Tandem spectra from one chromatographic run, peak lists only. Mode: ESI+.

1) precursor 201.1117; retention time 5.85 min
```
• 101.0775 | 4
• 111.0650 | 29
• 129.0489 | 100
• 147.0357 | 8
• 183.0918 | 99
```

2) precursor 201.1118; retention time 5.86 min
```
• 101.1202 | 4
• 111.0831 | 29
• 129.0833 | 99
• 147.0535 | 8
• 155.0221 | 3
• 183.1017 | 100
```

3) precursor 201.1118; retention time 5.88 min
```
• 101.1044 | 3
• 111.1037 | 28
• 129.0762 | 100
• 147.1004 | 8
• 165.1761 | 4
• 183.1020 | 98
```

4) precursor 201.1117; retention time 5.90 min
```
• 101.0722 | 4
• 111.0833 | 30
• 129.0883 | 100
• 147.0810 | 8
• 183.1248 | 98
```

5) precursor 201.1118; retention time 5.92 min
```
• 101.0833 | 4
• 111.0509 | 30
• 129.0540 | 99
• 147.0872 | 7
• 165.1687 | 3
• 183.0853 | 100
```

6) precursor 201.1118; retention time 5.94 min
```
• 101.0585 | 4
• 111.0690 | 29
• 129.0783 | 96
• 147.0446 | 7
• 183.0879 | 100
```

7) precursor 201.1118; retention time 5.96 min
```
• 101.0998 | 4
• 111.0474 | 27
• 129.0628 | 96
• 147.0487 | 6
• 183.0941 | 100
```

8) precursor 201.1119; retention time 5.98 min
```
• 111.0724 | 29
• 129.0840 | 100
• 147.0934 | 7
• 155.0104 | 3
• 183.0888 | 95
```

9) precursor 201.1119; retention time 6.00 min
```
• 101.1095 | 4
• 111.0746 | 27
• 129.0592 | 100
• 147.0677 | 6
• 183.1094 | 98
```

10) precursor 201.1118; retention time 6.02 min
```
• 111.0972 | 29
• 129.0871 | 100
• 147.0810 | 6
• 155.0288 | 3
• 183.1006 | 100
```

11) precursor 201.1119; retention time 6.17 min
```
• 101.1340 | 4
• 111.1192 | 29
• 129.1017 | 100
• 147.1398 | 7
• 165.1238 | 3
• 183.1295 | 95
```

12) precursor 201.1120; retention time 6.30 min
```
• 111.1239 | 28
• 129.1017 | 99
• 183.1258 | 100
```

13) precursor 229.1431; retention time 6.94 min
```
• 111.1025 | 6
• 129.1041 | 35
• 147.0925 | 44
• 193.1500 | 14
• 211.1775 | 100
```

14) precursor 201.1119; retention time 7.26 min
```
• 101.0784 | 4
• 111.1017 | 29
• 129.0956 | 98
• 147.1000 | 6
• 155.1122 | 3
• 183.1134 | 100
```

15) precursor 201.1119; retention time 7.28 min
```
• 111.0455 | 28
• 129.0608 | 97
• 147.0204 | 7
• 155.0129 | 3
• 183.0957 | 100
```

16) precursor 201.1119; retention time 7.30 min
```
• 111.0950 | 26
• 129.1144 | 98
• 147.0751 | 6
• 155.0994 | 3
• 183.1031 | 100
```

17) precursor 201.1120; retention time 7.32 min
```
• 101.0728 | 4
• 111.0807 | 30
• 129.0775 | 95
• 147.1062 | 8
• 155.0429 | 3
• 183.1102 | 100
```

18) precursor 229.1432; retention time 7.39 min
```
• 111.0899 | 7
• 129.1009 | 39
• 142.1169 | 3
• 147.0901 | 43
• 193.1371 | 12
• 211.1517 | 100
```

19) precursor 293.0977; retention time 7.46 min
```
• 132.1378 | 100
• 134.1337 | 3
• 247.0894 | 57
• 249.0570 | 6
• 275.1904 | 4
```

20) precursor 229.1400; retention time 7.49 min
```
• 83.1042 | 4
• 111.0448 | 7
• 129.0854 | 38
• 141.0883 | 5
• 147.0876 | 46
• 193.0855 | 13
• 211.1204 | 100
• 215.1099 | 4
```

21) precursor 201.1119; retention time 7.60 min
```
• 101.1067 | 5
• 111.0806 | 26
• 129.1014 | 97
• 147.0733 | 7
• 155.0196 | 4
• 169.1388 | 3
• 183.1081 | 100
```

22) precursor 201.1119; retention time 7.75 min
```
• 111.0890 | 26
• 129.0768 | 95
• 147.0878 | 6
• 155.0155 | 5
• 169.0575 | 4
• 183.0999 | 100
```

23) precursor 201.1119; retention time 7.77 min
```
• 101.1251 | 4
• 111.0847 | 27
• 129.0557 | 92
• 147.0585 | 6
• 155.0562 | 5
• 169.0505 | 4
• 183.1182 | 100
```

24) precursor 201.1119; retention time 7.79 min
```
• 111.0872 | 31
• 129.0763 | 94
• 147.0492 | 6
• 155.0594 | 5
• 169.1183 | 3
• 183.0839 | 100
```

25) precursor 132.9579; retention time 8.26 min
```
• 86.1175 | 30
• 88.0491 | 10
• 89.0028 | 100
• 101.0426 | 46
• 115.1440 | 7
```

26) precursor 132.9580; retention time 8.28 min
```
• 87.1101 | 28
• 88.0331 | 10
• 89.0018 | 100
• 90.0715 | 7
• 97.0945 | 4
• 101.0438 | 50
• 105.1008 | 19
• 115.0443 | 8
• 116.1078 | 3
```

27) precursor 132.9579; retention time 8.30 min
```
• 86.1088 | 31
• 87.0775 | 29
• 88.0579 | 10
• 88.9969 | 100
• 90.1227 | 7
• 97.0620 | 5
• 101.0350 | 51
• 105.0688 | 18
• 115.1202 | 10
```

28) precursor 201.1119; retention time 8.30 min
```
• 111.1007 | 27
• 129.0872 | 89
• 147.0330 | 7
• 155.0366 | 14
• 169.0236 | 4
• 171.0486 | 5
• 183.1107 | 100
```

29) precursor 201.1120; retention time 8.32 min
```
• 101.0698 | 5
• 111.0874 | 31
• 129.0674 | 97
• 147.0534 | 8
• 155.0755 | 12
• 157.0504 | 4
• 169.1397 | 5
• 171.0588 | 6
• 183.0688 | 100
```

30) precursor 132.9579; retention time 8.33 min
```
• 86.1235 | 30
• 87.0629 | 25
• 88.1166 | 8
• 88.9948 | 100
• 90.0999 | 5
• 91.1069 | 3
• 97.0794 | 6
• 101.0641 | 51
• 105.0919 | 14
• 115.0326 | 7
```

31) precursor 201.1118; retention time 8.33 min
```
• 101.1130 | 4
• 111.0538 | 31
• 129.0339 | 89
• 147.0645 | 7
• 155.1091 | 13
• 156.9877 | 3
• 165.0918 | 3
• 169.0768 | 4
• 171.0038 | 5
• 183.0493 | 100
```

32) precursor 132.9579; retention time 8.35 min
```
• 87.0931 | 31
• 88.0212 | 10
• 88.9502 | 100
• 90.0283 | 9
• 91.0788 | 4
• 97.1190 | 7
• 101.0317 | 50
• 115.1509 | 9
```

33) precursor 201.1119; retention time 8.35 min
```
• 101.1316 | 4
• 111.0937 | 26
• 129.0646 | 86
• 147.1758 | 6
• 155.0268 | 12
• 169.0511 | 3
• 171.0079 | 6
• 183.1324 | 100
```

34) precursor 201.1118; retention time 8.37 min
```
• 101.0997 | 4
• 111.0770 | 27
• 129.0663 | 95
• 147.0268 | 7
• 155.0216 | 14
• 169.0692 | 5
• 171.0279 | 6
• 173.1853 | 3
• 183.0991 | 100
```

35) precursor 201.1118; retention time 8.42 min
```
• 101.0808 | 3
• 111.0698 | 24
• 129.0324 | 91
• 147.0439 | 6
• 155.0509 | 14
• 168.9836 | 4
• 171.0137 | 6
• 183.0790 | 100
```

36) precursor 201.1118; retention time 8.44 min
```
• 101.1069 | 5
• 111.0705 | 26
• 129.0695 | 95
• 147.0724 | 8
• 155.0497 | 14
• 169.1330 | 5
• 171.0282 | 7
• 173.1219 | 4
• 183.1036 | 100
```

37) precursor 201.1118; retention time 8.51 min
```
• 111.0545 | 28
• 129.0386 | 88
• 147.0503 | 7
• 155.0327 | 17
• 169.0429 | 6
• 170.9378 | 7
• 173.0939 | 3
• 183.0687 | 100
```

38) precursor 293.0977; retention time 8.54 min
```
• 114.1242 | 3
• 132.1168 | 100
• 247.1025 | 65
• 249.0686 | 4
• 261.0944 | 3
• 275.1839 | 6
```

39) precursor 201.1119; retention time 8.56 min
```
• 101.0952 | 5
• 111.0670 | 28
• 129.0530 | 89
• 147.0817 | 6
• 155.0541 | 14
• 157.0014 | 3
• 169.0183 | 5
• 170.9955 | 5
• 173.0700 | 4
• 183.0816 | 100
```

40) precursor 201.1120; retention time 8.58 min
```
• 111.0821 | 25
• 129.0529 | 90
• 147.0579 | 6
• 155.0344 | 14
• 169.1209 | 4
• 170.9977 | 7
• 173.1094 | 3
• 183.0886 | 100
```

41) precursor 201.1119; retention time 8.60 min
```
• 101.1053 | 3
• 111.0872 | 29
• 129.0500 | 95
• 147.0904 | 6
• 155.0174 | 13
• 157.0018 | 4
• 169.0223 | 6
• 171.0085 | 7
• 173.1513 | 4
• 183.0930 | 100
```

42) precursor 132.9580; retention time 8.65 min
```
• 87.0955 | 22
• 88.0791 | 8
• 88.9921 | 100
• 91.0961 | 3
• 101.0683 | 54
• 105.1165 | 15
```

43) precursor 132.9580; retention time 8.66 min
```
• 87.1044 | 24
• 88.0496 | 9
• 88.9855 | 100
• 90.0473 | 9
• 91.0845 | 3
• 101.0212 | 64
• 105.0273 | 13
• 115.0687 | 9
```

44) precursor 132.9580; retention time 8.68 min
```
• 87.1162 | 26
• 88.0983 | 9
• 89.0262 | 100
• 90.0295 | 7
• 97.1225 | 3
• 101.0687 | 55
```

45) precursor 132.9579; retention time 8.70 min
```
• 86.0939 | 22
• 87.0829 | 20
• 87.9944 | 8
• 88.9693 | 100
• 90.0218 | 8
• 97.1162 | 4
• 101.0021 | 56
• 115.0937 | 9
```

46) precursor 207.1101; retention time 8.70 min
```
• 135.0523 | 4
• 147.1800 | 6
• 149.1703 | 8
• 151.1002 | 4
• 161.0558 | 12
• 162.1779 | 8
• 163.0169 | 7
• 164.1498 | 4
• 165.1473 | 6
• 175.0301 | 19
• 179.0433 | 13
• 189.0835 | 51
• 190.0521 | 100
```

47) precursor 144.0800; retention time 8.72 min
```
• 84.0832 | 53
• 85.0503 | 6
• 88.0853 | 5
• 98.0720 | 75
• 100.1199 | 5
• 101.0359 | 11
• 102.1355 | 11
• 111.0742 | 6
• 112.0838 | 100
• 113.1513 | 3
• 117.1273 | 41
• 118.1333 | 3
• 126.0592 | 63
• 127.0333 | 34
```

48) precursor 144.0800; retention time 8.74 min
```
• 85.0055 | 9
• 98.1013 | 55
• 100.0947 | 14
• 101.0810 | 11
• 111.1153 | 8
• 112.1221 | 100
• 113.0661 | 7
• 117.0784 | 44
• 126.1590 | 28
• 127.1490 | 93
```

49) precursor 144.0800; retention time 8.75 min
```
• 85.0890 | 4
• 99.1018 | 22
• 101.1218 | 6
• 111.1013 | 6
• 112.1392 | 29
• 117.1272 | 61
• 126.1344 | 22
• 127.0885 | 100
```

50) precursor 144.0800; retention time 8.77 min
```
• 99.1368 | 10
• 101.0833 | 6
• 102.0643 | 10
• 126.1305 | 16
• 127.1497 | 100
```

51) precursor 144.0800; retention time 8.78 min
```
• 99.1153 | 22
• 101.0117 | 9
• 102.0936 | 6
• 111.1207 | 4
• 113.1070 | 5
• 117.1510 | 54
• 118.0927 | 3
• 126.0720 | 6
• 127.0345 | 100
```

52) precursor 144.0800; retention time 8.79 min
```
• 56.9914 | 5
• 88.0886 | 6
• 99.1124 | 23
• 113.1268 | 6
• 114.0984 | 4
• 117.1140 | 45
• 118.0975 | 5
• 127.1164 | 100
```

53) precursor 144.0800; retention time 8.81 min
```
• 84.0238 | 19
• 85.0850 | 4
• 101.0366 | 7
• 102.1338 | 6
• 115.0391 | 5
• 116.1146 | 6
• 117.1179 | 85
• 118.1112 | 10
• 127.0425 | 100
```

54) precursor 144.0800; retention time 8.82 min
```
• 71.0609 | 8
• 84.0397 | 14
• 111.1039 | 9
• 112.1412 | 55
• 127.1535 | 100
• 135.1118 | 8
• 140.1790 | 10
```

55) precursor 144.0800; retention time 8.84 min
```
• 99.0948 | 25
• 112.1501 | 17
• 126.1329 | 16
• 127.0639 | 100
• 129.0671 | 3
```

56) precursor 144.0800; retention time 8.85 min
```
• 69.1013 | 5
• 70.0036 | 5
• 99.0821 | 88
• 99.8857 | 9
• 101.1221 | 17
• 107.1050 | 4
• 108.9956 | 7
• 117.0951 | 100
```

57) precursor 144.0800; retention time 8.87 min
```
• 102.0202 | 3
• 112.0694 | 50
• 115.1073 | 3
• 116.1178 | 12
• 117.1441 | 23
• 118.1523 | 5
• 127.0620 | 100
• 128.1631 | 8
• 129.1552 | 5
```

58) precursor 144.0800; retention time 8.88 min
```
• 84.1210 | 26
• 85.0458 | 12
• 88.1083 | 8
• 89.0526 | 4
• 99.1232 | 37
• 101.0438 | 7
• 102.1125 | 6
• 114.9812 | 8
• 117.1330 | 26
• 127.1281 | 100
```

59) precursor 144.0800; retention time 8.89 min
```
• 85.0687 | 5
• 99.0740 | 25
• 101.0225 | 4
• 112.9962 | 3
• 126.1389 | 5
• 127.1317 | 100
```

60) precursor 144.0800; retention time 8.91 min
```
• 98.1308 | 29
• 99.0989 | 31
• 102.0043 | 6
• 115.1348 | 5
• 116.0671 | 8
• 117.1101 | 18
• 118.1084 | 5
• 126.0764 | 15
• 127.0224 | 100
```

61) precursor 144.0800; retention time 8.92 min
```
• 88.1198 | 3
• 98.1220 | 25
• 99.0458 | 30
• 117.1157 | 7
• 126.0793 | 16
• 127.0674 | 100
```

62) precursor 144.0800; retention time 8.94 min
```
• 84.1145 | 9
• 85.0151 | 4
• 98.1245 | 21
• 99.0607 | 41
• 102.0684 | 3
• 112.0920 | 27
• 116.1574 | 5
• 117.1135 | 4
• 126.0920 | 11
• 127.0233 | 100
```

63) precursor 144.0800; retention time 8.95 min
```
• 85.0494 | 4
• 99.1304 | 31
• 101.0891 | 5
• 111.0573 | 7
• 112.1091 | 39
• 116.1540 | 14
• 117.1283 | 4
• 126.0784 | 11
• 127.0831 | 100
```

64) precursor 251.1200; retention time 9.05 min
```
• 191.0354 | 7
• 204.9908 | 9
• 206.0997 | 4
• 207.0106 | 6
• 208.9734 | 4
• 218.9958 | 20
• 222.9929 | 100
• 233.1441 | 16
```

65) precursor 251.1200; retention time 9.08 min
```
• 191.0486 | 6
• 204.9552 | 9
• 207.0104 | 6
• 209.0792 | 4
• 219.0025 | 22
• 223.0128 | 100
• 233.1475 | 16
```

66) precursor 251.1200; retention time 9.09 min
```
• 190.9421 | 7
• 205.0164 | 9
• 207.0374 | 5
• 209.0691 | 5
• 218.9836 | 21
• 222.9948 | 100
• 233.1549 | 13
```

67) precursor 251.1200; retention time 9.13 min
```
• 191.0649 | 6
• 204.9644 | 9
• 207.0344 | 4
• 209.0534 | 4
• 219.0059 | 16
• 222.9844 | 100
• 233.1366 | 12
```

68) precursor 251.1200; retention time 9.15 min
```
• 191.0719 | 5
• 205.1230 | 9
• 207.0868 | 5
• 208.9642 | 5
• 218.9865 | 20
• 223.0455 | 100
• 233.1646 | 11
```

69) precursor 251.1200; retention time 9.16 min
```
• 191.0593 | 6
• 205.0048 | 8
• 207.1052 | 6
• 209.0405 | 4
• 218.9986 | 19
• 222.9969 | 100
• 233.1522 | 14
```

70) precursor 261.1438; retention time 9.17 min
```
• 130.1272 | 4
• 148.0373 | 3
• 198.0749 | 30
• 215.0638 | 6
• 243.1775 | 33
• 244.1520 | 100
```

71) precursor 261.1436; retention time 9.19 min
```
• 148.0720 | 4
• 198.1298 | 27
• 215.1318 | 4
• 243.1978 | 31
• 244.1924 | 100
```

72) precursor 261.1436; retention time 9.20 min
```
• 130.0813 | 6
• 148.0851 | 3
• 198.1165 | 26
• 215.0936 | 4
• 243.1906 | 26
• 244.1804 | 100
```

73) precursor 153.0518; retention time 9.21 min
```
• 83.0838 | 4
• 93.1304 | 7
• 107.0449 | 20
• 109.1462 | 11
• 111.0709 | 18
• 121.0451 | 100
• 123.0142 | 4
• 125.0324 | 48
• 135.0659 | 89
• 136.1221 | 7
• 139.0703 | 7
```

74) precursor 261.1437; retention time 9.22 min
```
• 130.1176 | 5
• 198.1114 | 27
• 215.1329 | 4
• 229.1455 | 5
• 243.1981 | 33
• 244.1513 | 100
```

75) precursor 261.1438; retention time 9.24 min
```
• 130.1263 | 5
• 148.0961 | 3
• 198.0847 | 24
• 229.0607 | 6
• 243.1688 | 30
• 244.1629 | 100
```

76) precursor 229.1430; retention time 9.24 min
```
• 83.1161 | 4
• 111.1156 | 7
• 129.1037 | 42
• 141.1174 | 5
• 147.0890 | 46
• 183.0426 | 3
• 193.1027 | 15
• 197.0673 | 7
• 201.0460 | 7
• 211.1474 | 100
```

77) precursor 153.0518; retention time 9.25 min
```
• 109.1157 | 4
• 121.0683 | 100
• 123.0934 | 5
• 125.0865 | 41
• 135.0170 | 79
• 136.0918 | 4
• 139.1067 | 6
```

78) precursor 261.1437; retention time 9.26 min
```
• 130.1427 | 5
• 198.0980 | 29
• 215.1057 | 4
• 229.0359 | 7
• 243.1678 | 29
• 244.1724 | 100
```

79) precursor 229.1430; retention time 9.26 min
```
• 111.1260 | 8
• 129.1023 | 35
• 147.0818 | 45
• 183.0743 | 3
• 185.1582 | 4
• 193.1407 | 11
• 197.0277 | 7
• 201.1475 | 6
• 211.1535 | 100
```

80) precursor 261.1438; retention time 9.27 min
```
• 130.1266 | 5
• 198.1082 | 29
• 215.1620 | 4
• 229.0746 | 8
• 243.2016 | 32
• 244.1699 | 100
```

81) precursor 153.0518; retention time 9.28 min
```
• 121.0678 | 100
• 122.9997 | 4
• 125.0829 | 49
• 135.0770 | 69
• 136.1382 | 5
• 139.1255 | 6
```

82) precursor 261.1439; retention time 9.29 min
```
• 130.1021 | 5
• 148.0406 | 3
• 198.0908 | 27
• 215.1269 | 4
• 229.0757 | 8
• 243.1610 | 33
• 244.1416 | 100
```

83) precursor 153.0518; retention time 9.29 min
```
• 93.1192 | 8
• 107.0955 | 9
• 121.0585 | 100
• 125.0695 | 34
• 135.0807 | 70
• 136.1371 | 5
• 139.0891 | 9
```

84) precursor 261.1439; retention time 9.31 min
```
• 130.1113 | 6
• 198.1064 | 27
• 215.1182 | 5
• 229.0413 | 9
• 243.2098 | 32
• 244.1411 | 100
```

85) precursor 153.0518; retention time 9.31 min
```
• 83.1193 | 4
• 93.0977 | 9
• 109.1412 | 5
• 111.1375 | 15
• 121.0322 | 100
• 123.0408 | 3
• 125.0944 | 32
• 135.0561 | 74
• 136.0730 | 6
• 139.0690 | 11
```

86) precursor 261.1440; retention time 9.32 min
```
• 198.1083 | 28
• 215.2050 | 4
• 229.0485 | 13
• 243.1942 | 38
• 244.1596 | 100
```

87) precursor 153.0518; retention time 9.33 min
```
• 81.1098 | 4
• 93.0993 | 11
• 107.1190 | 13
• 121.0520 | 100
• 123.1201 | 4
• 125.0901 | 32
• 135.0450 | 74
• 136.0715 | 6
• 139.0590 | 8
```

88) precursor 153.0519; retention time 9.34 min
```
• 107.1358 | 13
• 121.0662 | 100
• 123.0863 | 3
• 125.0947 | 36
• 135.1197 | 78
• 136.1378 | 8
```

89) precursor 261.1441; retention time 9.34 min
```
• 132.1117 | 100
• 198.0636 | 7
• 229.0267 | 4
• 243.1549 | 9
• 244.1468 | 25
```

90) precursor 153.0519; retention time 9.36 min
```
• 93.1286 | 12
• 97.0788 | 4
• 107.0723 | 14
• 111.1384 | 19
• 121.0314 | 100
• 125.0364 | 45
• 135.0451 | 81
• 136.1487 | 7
• 138.9974 | 8
```

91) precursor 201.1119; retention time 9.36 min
```
• 101.0487 | 4
• 111.0341 | 25
• 129.0560 | 87
• 147.1172 | 7
• 155.1257 | 4
• 156.1537 | 3
• 169.0221 | 8
• 171.0211 | 5
• 173.1763 | 5
• 183.0850 | 100
```

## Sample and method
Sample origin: Homo sapiens
MS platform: LTQ Orbitrap Velos (Thermo Scientific)
Material: maternal plasma
Dataset: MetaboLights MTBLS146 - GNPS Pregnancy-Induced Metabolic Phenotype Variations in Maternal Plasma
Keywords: Homo sapiens
MassIVE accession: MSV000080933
